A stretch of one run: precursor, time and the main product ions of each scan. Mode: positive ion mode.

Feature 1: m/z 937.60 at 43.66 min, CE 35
(415.35 158), (441.15 91)
(496.22 189), (521.78 166)
(567.20 263), (573.05 92)
(594.56 336), (595.34 227)
(641.43 69), (665.77 98)
(683.34 76), (695.41 145)
(703.61 171), (757.41 999)
(900.76 386), (901.62 258)
(913.18 120), (917.75 576)

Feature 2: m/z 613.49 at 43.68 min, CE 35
(333.34 67), (335.38 132)
(337.41 130), (489.40 125)
(503.49 251), (504.52 65)
(517.40 67), (521.47 409)
(522.61 125), (529.52 78)
(539.44 300), (540.48 113)
(543.40 77), (557.47 124)
(559.56 84), (577.47 93)
(595.50 999), (596.55 336)

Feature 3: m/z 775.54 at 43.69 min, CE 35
(267.40 110), (335.51 108)
(369.30 74), (387.53 71)
(405.18 185), (461.29 94)
(613.52 801), (614.73 75)
(649.66 80), (679.50 112)
(697.06 103), (697.74 81)
(703.70 147), (721.55 445)
(739.55 532), (755.34 86)
(757.35 999), (758.45 112)

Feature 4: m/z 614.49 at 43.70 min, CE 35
(333.42 64), (335.31 112)
(337.30 124), (355.35 63)
(489.42 116), (503.52 264)
(504.56 86), (505.52 68)
(517.44 109), (521.53 401)
(522.49 125), (539.46 233)
(540.61 78), (557.58 90)
(559.52 82), (595.49 999)
(596.54 402), (597.62 72)

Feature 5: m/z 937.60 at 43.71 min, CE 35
(387.20 581), (431.29 546)
(514.12 605), (522.68 302)
(570.58 382), (574.67 646)
(660.79 436), (697.76 292)
(721.42 349), (739.62 696)
(757.17 627), (757.89 868)
(758.71 278), (774.80 265)
(847.30 266), (905.79 999)
(906.62 322), (918.01 283)

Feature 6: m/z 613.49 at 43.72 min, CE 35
(241.34 63), (335.30 135)
(337.43 133), (489.15 72)
(491.55 89), (503.44 211)
(515.40 81), (517.39 79)
(521.51 429), (522.55 172)
(539.47 286), (540.38 73)
(543.60 79), (557.45 101)
(571.53 68), (577.54 93)
(595.53 999), (596.59 337)

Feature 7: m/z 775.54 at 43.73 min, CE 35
(235.44 64), (280.98 94)
(335.55 134), (405.31 150)
(461.43 81), (479.37 176)
(587.18 64), (613.56 803)
(614.61 214), (641.50 80)
(659.68 80), (679.44 66)
(697.21 189), (703.39 84)
(721.54 302), (739.42 602)
(756.63 192), (757.47 999)

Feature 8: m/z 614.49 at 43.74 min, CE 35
(333.31 88), (335.31 125)
(337.49 131), (475.52 61)
(489.39 132), (491.34 63)
(503.53 267), (504.52 75)
(521.45 467), (522.52 156)
(539.49 274), (540.61 87)
(543.45 104), (557.59 109)
(577.58 81), (595.48 999)
(596.48 329), (597.45 64)

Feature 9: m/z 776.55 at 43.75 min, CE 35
(303.36 60), (335.23 85)
(375.63 87), (405.36 170)
(595.59 129), (596.47 97)
(613.43 749), (614.60 155)
(655.51 65), (679.61 67)
(680.64 61), (697.22 109)
(721.41 313), (722.42 96)
(739.40 453), (740.58 324)
(757.35 999), (758.35 239)

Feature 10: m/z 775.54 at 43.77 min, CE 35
(335.37 80), (389.41 65)
(405.16 84), (497.23 75)
(503.01 86), (613.51 713)
(614.59 260), (635.51 64)
(655.45 130), (679.60 135)
(697.33 168), (703.41 89)
(721.56 365), (722.66 81)
(739.52 643), (740.47 64)
(755.08 70), (757.46 999)

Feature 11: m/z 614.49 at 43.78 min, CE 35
(333.43 81), (335.37 144)
(337.39 86), (489.55 85)
(503.47 167), (504.46 81)
(517.43 63), (521.50 445)
(522.55 99), (529.51 97)
(531.62 72), (539.43 193)
(543.55 89), (557.66 65)
(577.57 64), (595.57 999)
(596.52 320), (597.56 88)

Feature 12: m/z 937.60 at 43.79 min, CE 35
(313.65 313), (315.15 267)
(430.03 288), (443.02 154)
(459.39 362), (466.74 177)
(479.53 648), (487.38 215)
(583.55 189), (594.64 310)
(613.69 180), (655.81 325)
(704.50 258), (757.49 999)
(772.34 154), (774.65 197)
(819.89 574), (917.66 226)

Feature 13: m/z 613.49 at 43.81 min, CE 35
(241.24 99), (335.38 159)
(337.40 135), (449.53 78)
(489.46 105), (503.47 246)
(504.50 99), (521.46 458)
(522.49 155), (529.45 70)
(531.60 83), (539.51 369)
(540.48 103), (543.50 74)
(557.58 67), (577.61 66)
(595.53 999), (596.64 299)

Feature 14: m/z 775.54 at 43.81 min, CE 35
(281.21 107), (335.35 96)
(405.20 174), (462.60 99)
(479.37 103), (497.31 73)
(613.64 817), (614.55 137)
(655.47 80), (679.54 192)
(697.60 141), (703.53 166)
(721.55 211), (739.00 236)
(739.64 421), (740.78 195)
(757.31 999), (758.35 171)

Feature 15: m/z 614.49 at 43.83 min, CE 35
(241.35 85), (333.24 113)
(335.37 126), (337.36 162)
(489.55 88), (503.47 293)
(504.51 82), (521.48 472)
(522.54 114), (529.59 88)
(539.50 263), (540.50 90)
(543.44 101), (557.43 124)
(577.48 119), (595.49 999)
(596.49 392), (597.50 83)

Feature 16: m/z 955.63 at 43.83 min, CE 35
(335.40 58), (337.30 40)
(521.44 38), (595.49 143)
(596.52 48), (613.49 999)
(614.57 266), (739.50 21)
(757.42 66), (758.46 30)

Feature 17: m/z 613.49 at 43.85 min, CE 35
(241.20 80), (335.33 122)
(337.38 115), (341.38 60)
(489.36 135), (503.42 237)
(504.41 64), (517.32 90)
(521.43 430), (522.48 157)
(529.40 105), (539.51 279)
(540.52 101), (543.33 85)
(557.34 93), (577.52 85)
(595.52 999), (596.50 283)

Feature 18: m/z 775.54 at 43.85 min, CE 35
(335.40 107), (345.34 58)
(369.21 113), (405.20 153)
(444.39 69), (461.34 59)
(595.52 68), (613.63 999)
(614.60 141), (637.20 60)
(679.39 173), (697.53 253)
(703.60 171), (721.44 340)
(739.53 452), (740.66 61)
(757.41 865), (758.43 99)

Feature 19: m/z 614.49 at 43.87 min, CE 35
(333.30 67), (335.41 126)
(337.28 162), (457.31 56)
(475.53 70), (489.56 111)
(503.44 188), (521.52 367)
(522.45 128), (529.57 71)
(531.40 66), (539.50 182)
(540.50 95), (543.46 69)
(557.50 78), (595.55 999)
(596.52 327), (597.51 68)

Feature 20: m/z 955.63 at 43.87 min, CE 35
(333.27 21), (335.34 72)
(337.42 30), (503.49 39)
(521.48 21), (595.45 171)
(596.58 48), (613.51 999)
(614.53 315), (757.36 48)
(758.44 30)

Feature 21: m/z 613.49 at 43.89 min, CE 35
(333.44 84), (335.30 135)
(337.46 102), (449.45 62)
(489.38 108), (503.48 202)
(504.49 82), (515.54 58)
(521.49 400), (522.61 140)
(529.50 86), (539.47 253)
(540.58 81), (543.56 89)
(567.60 64), (577.51 88)
(595.52 999), (596.48 297)

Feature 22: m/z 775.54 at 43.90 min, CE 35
(335.39 111), (405.30 287)
(461.44 163), (479.34 114)
(505.31 75), (521.51 77)
(585.11 94), (595.46 149)
(613.61 999), (614.54 137)
(619.56 72), (697.42 149)
(703.44 231), (721.34 454)
(739.50 798), (740.49 127)
(756.57 273), (757.48 750)

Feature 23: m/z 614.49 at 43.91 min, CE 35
(333.28 88), (335.36 115)
(337.33 127), (489.35 129)
(503.44 208), (504.47 79)
(515.59 57), (521.53 438)
(522.50 144), (529.47 58)
(539.51 273), (540.46 94)
(543.51 74), (557.43 89)
(577.57 103), (595.47 999)
(596.54 311), (597.49 80)

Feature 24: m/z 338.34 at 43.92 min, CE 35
(121.13 48), (135.21 52)
(149.26 52), (163.21 54)
(170.11 37), (177.23 56)
(184.27 46), (198.30 74)
(212.29 67), (226.37 88)
(240.36 93), (254.36 80)
(268.32 67), (282.33 56)
(303.34 719), (304.40 120)
(321.29 999), (322.42 205)

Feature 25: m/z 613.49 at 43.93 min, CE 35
(333.24 75), (335.41 124)
(337.35 90), (397.45 57)
(475.22 63), (489.41 123)
(503.42 251), (504.51 76)
(515.45 71), (517.51 87)
(521.48 381), (522.53 122)
(539.54 287), (540.53 81)
(543.55 70), (577.55 73)
(595.46 999), (596.51 312)

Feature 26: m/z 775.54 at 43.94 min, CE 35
(335.11 140), (405.29 187)
(443.30 90), (502.88 64)
(595.50 98), (613.51 730)
(614.50 77), (655.42 65)
(679.67 94), (697.54 141)
(698.40 85), (703.58 163)
(721.48 340), (722.71 109)
(739.44 553), (755.14 68)
(757.40 999), (758.52 89)

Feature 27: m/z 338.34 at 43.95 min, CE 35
(109.18 41), (135.14 55)
(149.21 90), (163.17 98)
(177.34 59), (184.31 44)
(191.25 60), (198.22 67)
(212.24 63), (226.26 71)
(240.35 63), (254.34 97)
(268.35 90), (282.43 48)
(303.36 755), (304.47 177)
(321.32 999), (322.40 248)

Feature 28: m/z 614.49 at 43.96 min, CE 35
(213.31 59), (241.36 61)
(333.27 60), (335.33 88)
(337.45 81), (355.32 75)
(475.37 79), (489.24 113)
(503.49 188), (521.46 471)
(522.52 165), (539.45 274)
(540.51 70), (543.53 83)
(557.45 80), (577.41 58)
(595.53 999), (596.52 316)

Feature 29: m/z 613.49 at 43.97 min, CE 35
(333.36 59), (335.27 124)
(337.47 57), (443.55 52)
(447.55 58), (489.53 129)
(503.49 194), (504.50 83)
(515.55 55), (517.41 63)
(521.54 432), (522.48 85)
(529.48 80), (539.43 272)
(543.54 118), (577.59 79)
(595.43 999), (596.57 327)

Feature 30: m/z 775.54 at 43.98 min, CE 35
(335.28 107), (355.12 115)
(405.47 101), (423.37 101)
(479.25 142), (553.48 212)
(613.50 518), (614.54 166)
(655.93 101), (679.29 112)
(697.54 157), (721.58 255)
(726.43 140), (739.44 816)
(740.46 102), (756.83 339)
(757.48 999), (758.65 142)

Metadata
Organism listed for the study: Glycine max
Acquired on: LTQ-FT (Thermo Fisher Scientific)
Run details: tissue: green seed; organism: Glycine max; cultivar: Kamogawashichiri
Dataset: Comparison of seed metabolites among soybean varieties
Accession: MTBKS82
